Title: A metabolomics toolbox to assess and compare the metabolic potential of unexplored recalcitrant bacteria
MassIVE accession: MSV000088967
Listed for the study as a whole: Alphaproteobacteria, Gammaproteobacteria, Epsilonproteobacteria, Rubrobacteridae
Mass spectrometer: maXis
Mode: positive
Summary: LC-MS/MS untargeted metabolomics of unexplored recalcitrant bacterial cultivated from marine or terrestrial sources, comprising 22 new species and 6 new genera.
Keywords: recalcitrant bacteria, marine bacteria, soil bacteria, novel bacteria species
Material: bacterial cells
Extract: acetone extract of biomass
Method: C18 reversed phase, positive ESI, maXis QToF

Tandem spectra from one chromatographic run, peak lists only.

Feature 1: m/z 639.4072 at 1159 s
# mz	rel. int.
639.4071	87
625.4675	10
624.4612	100
623.4517	5
622.4460	16
560.8145	5
544.5065	18
542.4893	6
375.2385	6
374.2342	52
356.2228	23
339.1964	11
308.2560	78
306.2414	15
283.2636	6
104.9617	5

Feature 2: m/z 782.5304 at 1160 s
# mz	rel. int.
782.5326	5
765.5251	4
764.5195	7
726.4934	10
725.4912	43
724.4880	100
642.4177	7
641.4143	19
544.4411	4
543.4378	11
521.4565	4
262.0819	17
204.0399	38
120.9661	12
95.0855	5
84.0806	11
81.0694	4
69.0696	4

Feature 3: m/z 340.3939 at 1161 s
# mz	rel. int.
340.3944	100
60.0809	4

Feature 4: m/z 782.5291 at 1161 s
# mz	rel. int.
782.5266	5
764.5197	7
726.4934	9
725.4911	41
724.4880	100
684.4565	3
642.4175	7
641.4143	16
544.4431	4
543.4382	10
521.4561	4
262.0815	15
244.0712	4
204.0399	41
120.9665	14
95.0858	3
84.0808	11
83.0857	3
81.0698	3

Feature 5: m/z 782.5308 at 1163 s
# mz	rel. int.
782.5305	5
765.5233	4
764.5190	9
726.4940	11
725.4916	41
724.4881	100
684.4562	4
642.4189	7
641.4153	20
544.4417	4
543.4379	12
521.4557	4
262.0815	14
204.0398	39
120.9662	13
95.0856	4
84.0807	11
83.0856	4
81.0698	4
69.0697	3

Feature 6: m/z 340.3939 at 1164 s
# mz	rel. int.
340.3942	100
340.2909	4
339.2867	17

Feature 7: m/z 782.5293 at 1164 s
# mz	rel. int.
782.5306	5
765.5227	4
764.5192	8
726.4929	9
725.4916	47
724.4883	100
642.4177	7
641.4153	19
544.4406	5
543.4372	10
521.4565	4
262.0815	18
244.0707	4
204.0397	49
124.1125	3
120.9665	12
95.0856	4
84.0807	13
83.0856	3
81.0698	3
69.0696	4
67.0539	3

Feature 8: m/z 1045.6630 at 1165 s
# mz	rel. int.
1045.6616	100
1043.6449	3
765.4219	3

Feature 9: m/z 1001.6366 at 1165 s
# mz	rel. int.
1001.6361	100
999.6200	3
664.4534	3

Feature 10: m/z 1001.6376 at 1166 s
# mz	rel. int.
1001.6376	100

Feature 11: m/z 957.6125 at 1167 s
# mz	rel. int.
957.6104	100
955.6046	3

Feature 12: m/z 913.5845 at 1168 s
# mz	rel. int.
913.5851	100
911.5812	3

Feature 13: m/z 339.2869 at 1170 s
# mz	rel. int.
339.2877	100

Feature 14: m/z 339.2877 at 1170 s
# mz	rel. int.
339.2878	100

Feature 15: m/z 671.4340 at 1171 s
# mz	rel. int.
671.4336	100
669.9148	1
669.4254	1

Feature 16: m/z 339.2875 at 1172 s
# mz	rel. int.
339.2878	100

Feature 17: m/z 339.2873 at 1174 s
# mz	rel. int.
339.2878	100

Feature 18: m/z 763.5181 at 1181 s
# mz	rel. int.
763.5175	100
522.4600	1
507.2771	1
240.0996	1
182.0577	1

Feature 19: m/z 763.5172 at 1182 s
# mz	rel. int.
763.5182	100
522.4608	1
507.2765	1
240.1003	1
182.0578	1

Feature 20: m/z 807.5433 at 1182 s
# mz	rel. int.
807.5435	100
551.3032	1

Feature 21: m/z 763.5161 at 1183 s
# mz	rel. int.
763.5174	100
522.4608	1
507.2782	1
240.1000	1
182.0583	1

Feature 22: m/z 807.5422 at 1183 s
# mz	rel. int.
807.5439	100
551.3018	1

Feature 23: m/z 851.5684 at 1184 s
# mz	rel. int.
851.5701	100
595.3311	1

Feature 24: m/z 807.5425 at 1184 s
# mz	rel. int.
807.5429	100
551.3030	1

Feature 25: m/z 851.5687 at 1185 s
# mz	rel. int.
851.5701	100
595.3296	1

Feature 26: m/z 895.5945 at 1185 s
# mz	rel. int.
895.5954	100
639.3567	1

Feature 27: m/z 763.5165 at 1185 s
# mz	rel. int.
763.5170	100
522.4601	1
507.2782	1
393.2981	1
240.1003	1
182.0581	1

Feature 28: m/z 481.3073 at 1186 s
# mz	rel. int.
481.3061	100
284.2668	2
283.2637	7
133.0862	1
89.0597	1

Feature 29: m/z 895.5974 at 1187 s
# mz	rel. int.
895.5961	100
639.3563	1

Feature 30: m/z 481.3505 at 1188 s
# mz	rel. int.
481.3500	100
283.2638	2

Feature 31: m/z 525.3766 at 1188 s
# mz	rel. int.
525.3763	100
283.2635	2

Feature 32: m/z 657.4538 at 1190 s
# mz	rel. int.
657.4544	100
375.1984	1

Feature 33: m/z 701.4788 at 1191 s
# mz	rel. int.
701.4800	100
491.2451	1
419.2245	1

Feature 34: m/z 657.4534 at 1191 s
# mz	rel. int.
657.8060	2
657.4547	100

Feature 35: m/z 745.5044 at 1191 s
# mz	rel. int.
745.5066	100
535.2717	1
463.2509	1

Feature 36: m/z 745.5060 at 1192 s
# mz	rel. int.
745.5070	100
535.2706	1
463.2502	1

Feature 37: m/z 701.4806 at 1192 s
# mz	rel. int.
701.4818	100
491.2457	1
419.2251	1

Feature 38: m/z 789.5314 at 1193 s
# mz	rel. int.
789.5316	100
593.3122	1
579.2973	1
507.2765	2

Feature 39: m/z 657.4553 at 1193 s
# mz	rel. int.
657.8090	1
657.4528	100

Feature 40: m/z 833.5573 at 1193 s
# mz	rel. int.
833.5576	100
637.3385	1
623.3239	1
552.3065	1
551.3025	2

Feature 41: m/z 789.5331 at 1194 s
# mz	rel. int.
789.5319	100
593.3129	1
579.2972	1
507.2770	2

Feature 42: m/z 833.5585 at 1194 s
# mz	rel. int.
833.5591	100
637.3406	1
623.3242	1
552.3070	1
551.3037	2
507.2780	1
287.1467	1

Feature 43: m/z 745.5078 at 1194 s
# mz	rel. int.
745.5063	100
535.2711	1
463.2509	1

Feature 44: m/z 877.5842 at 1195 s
# mz	rel. int.
877.5848	100
681.3647	1
667.3503	1
596.3330	1
595.3287	2

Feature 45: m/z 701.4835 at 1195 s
# mz	rel. int.
701.8473	1
701.4800	100
701.3940	1

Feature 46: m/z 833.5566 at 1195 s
# mz	rel. int.
833.5583	100
637.3394	1
623.3229	1
552.3060	1
551.3029	2
199.0939	1

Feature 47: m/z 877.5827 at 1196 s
# mz	rel. int.
877.5842	100
681.3654	1
667.3493	1
596.3326	1
595.3287	2

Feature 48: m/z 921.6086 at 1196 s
# mz	rel. int.
921.6111	100
725.3929	1
711.3751	1
640.3588	1
639.3552	2

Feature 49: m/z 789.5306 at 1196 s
# mz	rel. int.
789.5322	100
593.3136	1
579.2970	1
507.2770	2

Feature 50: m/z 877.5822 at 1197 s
# mz	rel. int.
877.5830	100
681.3636	1
667.3489	1
596.3303	1
595.3273	2

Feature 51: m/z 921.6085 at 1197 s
# mz	rel. int.
921.6083	100
725.3890	1
711.3749	1
640.3579	1
639.3545	2
